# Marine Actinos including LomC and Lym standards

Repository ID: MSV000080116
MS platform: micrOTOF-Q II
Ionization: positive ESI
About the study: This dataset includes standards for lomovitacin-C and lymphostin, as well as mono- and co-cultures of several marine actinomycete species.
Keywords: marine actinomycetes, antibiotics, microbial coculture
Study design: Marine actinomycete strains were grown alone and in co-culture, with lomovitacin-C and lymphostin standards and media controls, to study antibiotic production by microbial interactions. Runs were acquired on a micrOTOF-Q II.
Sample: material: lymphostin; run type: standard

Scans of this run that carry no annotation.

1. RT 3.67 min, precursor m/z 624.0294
287.948 <2> | 289.946 <2> | 331.955 <4> | 351.959 <3> | 393.970 <4> | 413.975 <4> | 415.972 <3> | 455.987 <3> | 475.994 <4> | 477.988 <7> | 540.003 <16> | 541.008 <2> | 558.018 <5> | 622.030 <100>

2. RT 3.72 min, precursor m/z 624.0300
287.951 <3> | 289.946 <3> | 331.953 <3> | 351.959 <3> | 393.970 <4> | 413.976 <4> | 415.971 <3> | 455.986 <3> | 475.990 <5> | 477.987 <6> | 540.003 <19> | 541.002 <3> | 558.012 <6> | 622.028 <100>

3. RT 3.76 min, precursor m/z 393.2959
149.040 <5> | 177.089 <7> | 228.067 <8> | 247.921 <8> | 281.186 <8> | 283.092 <6> | 318.004 <8> | 331.236 <5> | 347.191 <6> | 391.221 <6> | 393.297 <100>

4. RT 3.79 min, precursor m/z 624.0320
269.937 <2> | 287.952 <2> | 331.955 <4> | 351.963 <2> | 393.970 <4> | 413.973 <3> | 415.969 <3> | 455.984 <3> | 475.994 <5> | 477.991 <6> | 540.003 <17> | 558.013 <6> | 622.027 <100> | 624.033 <3>

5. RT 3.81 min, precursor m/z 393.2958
259.120 <5> | 270.973 <6> | 281.169 <4> | 309.962 <4> | 393.295 <100>

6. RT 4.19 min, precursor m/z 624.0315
269.936 <3> | 287.950 <3> | 289.941 <3> | 331.959 <5> | 393.969 <5> | 413.975 <4> | 415.973 <3> | 455.988 <3> | 475.989 <5> | 477.987 <6> | 540.003 <19> | 558.013 <6> | 622.028 <100> | 624.035 <3>

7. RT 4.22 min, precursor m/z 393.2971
255.030 <7> | 271.945 <5> | 281.165 <16> | 303.184 <9> | 309.997 <7> | 393.297 <100>

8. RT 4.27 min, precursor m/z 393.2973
281.172 <13> | 282.165 <6> | 303.188 <11> | 393.295 <100>

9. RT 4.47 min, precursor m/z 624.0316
287.948 <3> | 289.942 <3> | 331.954 <3> | 393.975 <4> | 413.977 <3> | 415.972 <3> | 455.985 <4> | 475.991 <4> | 477.990 <6> | 540.004 <18> | 541.010 <3> | 558.010 <6> | 622.029 <100> | 624.033 <3>

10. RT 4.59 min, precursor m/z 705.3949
177.090 <100> | 178.092 <9> | 207.100 <66> | 208.102 <6> | 253.140 <10> | 283.152 <43> | 284.157 <7> | 329.190 <6>

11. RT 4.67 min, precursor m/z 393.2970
270.488 <10> | 281.173 <14> | 288.464 <5> | 300.495 <7> | 309.493 <6> | 393.294 <100>

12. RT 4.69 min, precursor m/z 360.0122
88.039 <4> | 102.106 <5> | 212.093 <4> | 249.114 <5> | 262.019 <6> | 272.294 <100> | 273.297 <40> | 273.831 <4> | 341.219 <6>

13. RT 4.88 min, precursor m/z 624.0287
245.941 <2> | 289.949 <2> | 290.931 <2> | 331.958 <4> | 393.973 <3> | 413.972 <3> | 415.975 <3> | 455.986 <3> | 475.994 <4> | 477.988 <7> | 540.005 <17> | 558.014 <5> | 622.029 <100> | 624.036 <2>

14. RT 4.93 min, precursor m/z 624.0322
289.947 <2> | 291.941 <2> | 331.956 <4> | 351.962 <2> | 393.970 <6> | 413.974 <3> | 415.970 <3> | 455.987 <4> | 475.992 <4> | 477.992 <6> | 540.006 <16> | 558.015 <7> | 622.030 <100> | 624.034 <2>

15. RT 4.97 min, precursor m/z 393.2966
269.939 <7> | 273.034 <5> | 275.077 <8> | 281.178 <12> | 308.003 <9> | 379.313 <9> | 393.293 <100>

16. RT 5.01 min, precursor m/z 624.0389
125.991 <3> | 289.947 <3> | 331.953 <3> | 351.961 <3> | 393.973 <6> | 413.976 <4> | 415.971 <4> | 455.986 <5> | 475.992 <3> | 477.992 <9> | 540.004 <21> | 541.011 <4> | 558.017 <6> | 622.029 <100>

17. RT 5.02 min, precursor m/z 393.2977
207.098 <6> | 255.977 <7> | 281.172 <15> | 300.985 <7> | 379.303 <5> | 393.295 <100>

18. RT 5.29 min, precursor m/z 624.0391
289.947 <2> | 331.958 <3> | 351.960 <3> | 393.972 <5> | 413.972 <4> | 415.972 <4> | 455.988 <5> | 475.998 <4> | 477.989 <7> | 540.005 <15> | 541.003 <2> | 558.015 <5> | 622.029 <100> | 624.034 <3>

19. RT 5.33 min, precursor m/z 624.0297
269.942 <2> | 290.932 <2> | 331.957 <3> | 393.969 <5> | 413.974 <3> | 415.973 <2> | 455.988 <4> | 475.997 <4> | 477.989 <6> | 540.002 <18> | 541.005 <3> | 558.019 <6> | 622.029 <100> | 624.027 <3>

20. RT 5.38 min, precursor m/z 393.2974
155.053 <9> | 308.016 <7> | 379.328 <6> | 393.298 <100>

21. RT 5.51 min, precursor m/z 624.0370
247.926 <3> | 269.937 <2> | 289.945 <3> | 331.958 <4> | 393.969 <3> | 413.983 <3> | 415.971 <3> | 455.992 <3> | 475.995 <6> | 477.987 <8> | 540.004 <17> | 558.010 <6> | 622.028 <100> | 624.030 <3>

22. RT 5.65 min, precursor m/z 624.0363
287.948 <3> | 290.931 <3> | 331.955 <3> | 393.976 <4> | 413.975 <2> | 415.973 <3> | 455.987 <4> | 475.993 <4> | 477.991 <6> | 540.005 <17> | 541.009 <2> | 558.014 <6> | 622.029 <100> | 624.034 <3>

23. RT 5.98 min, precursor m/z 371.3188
101.055 <74> | 111.044 <53> | 112.045 <22> | 120.106 <31> | 129.053 <100> | 263.125 <14> | 279.975 <16> | 307.002 <21>

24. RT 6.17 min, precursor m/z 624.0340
245.934 <3> | 287.947 <3> | 289.943 <3> | 331.958 <4> | 393.971 <6> | 413.975 <4> | 415.972 <3> | 455.990 <5> | 475.992 <5> | 477.987 <7> | 540.004 <16> | 558.015 <6> | 622.028 <100> | 624.032 <4>

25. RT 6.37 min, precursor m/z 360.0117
91.054 <50> | 119.085 <31> | 198.108 <11> | 201.007 <12> | 268.303 <100> | 269.309 <13> | 279.074 <11> | 317.239 <7> | 358.386 <10>

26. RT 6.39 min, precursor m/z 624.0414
247.930 <2> | 274.936 <3> | 289.941 <2> | 331.954 <3> | 351.958 <3> | 393.973 <4> | 413.975 <2> | 415.971 <3> | 455.985 <4> | 475.993 <5> | 477.990 <6> | 540.004 <17> | 558.014 <4> | 622.029 <100>

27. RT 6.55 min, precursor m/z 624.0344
269.935 <3> | 289.946 <3> | 309.953 <3> | 331.960 <3> | 393.967 <5> | 413.979 <3> | 455.988 <3> | 475.998 <4> | 477.989 <5> | 540.006 <17> | 541.003 <2> | 558.016 <6> | 622.028 <100> | 624.031 <3>

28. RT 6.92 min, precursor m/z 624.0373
287.944 <3> | 289.941 <4> | 331.958 <4> | 351.960 <3> | 393.972 <5> | 413.973 <4> | 415.977 <3> | 455.985 <3> | 475.987 <5> | 477.994 <8> | 540.006 <18> | 558.015 <6> | 622.027 <100> | 624.032 <3>

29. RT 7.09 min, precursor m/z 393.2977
79.435 <6> | 281.174 <13> | 393.299 <100>

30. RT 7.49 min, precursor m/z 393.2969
281.175 <11> | 393.295 <100>

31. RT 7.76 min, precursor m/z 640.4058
171.016 <6> | 213.020 <6> | 261.178 <4> | 391.331 <4> | 393.298 <5> | 637.164 <8> | 637.375 <7> | 640.413 <100>

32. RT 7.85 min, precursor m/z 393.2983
281.180 <11> | 282.168 <4> | 391.241 <4> | 393.297 <100>

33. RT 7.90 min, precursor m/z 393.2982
281.177 <17> | 305.280 <5> | 390.288 <5> | 393.298 <100>

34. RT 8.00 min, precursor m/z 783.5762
189.019 <4> | 227.023 <2> | 281.184 <6> | 301.144 <15> | 302.150 <5> | 379.307 <4> | 393.299 <100> | 394.303 <32> | 395.291 <3> | 413.268 <64> | 414.267 <20> | 451.355 <3> | 763.606 <2>

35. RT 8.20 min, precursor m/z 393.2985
281.178 <11> | 393.300 <100>

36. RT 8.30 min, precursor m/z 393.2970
149.017 <6> | 234.152 <6> | 281.172 <13> | 335.186 <4> | 390.304 <5> | 393.300 <100>

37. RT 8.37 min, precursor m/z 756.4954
233.166 <3> | 359.191 <6> | 371.237 <3> | 418.225 <3> | 601.491 <4> | 743.833 <4> | 752.485 <3> | 753.066 <3> | 753.234 <4> | 754.473 <6> | 756.494 <100>

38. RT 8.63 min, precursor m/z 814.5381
229.146 <3> | 287.175 <2> | 601.495 <23> | 602.485 <13> | 603.484 <4> | 604.494 <4> | 649.457 <3> | 808.950 <2> | 810.689 <3> | 811.333 <2> | 811.613 <11> | 812.054 <5> | 812.596 <6> | 814.538 <100>

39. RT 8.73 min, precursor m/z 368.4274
366.191 <3> | 368.429 <100>

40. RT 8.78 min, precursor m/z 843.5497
200.115 <7> | 385.203 <5> | 420.273 <3> | 552.693 <5> | 839.657 <6> | 840.113 <4> | 841.086 <6> | 841.614 <7> | 843.560 <100>
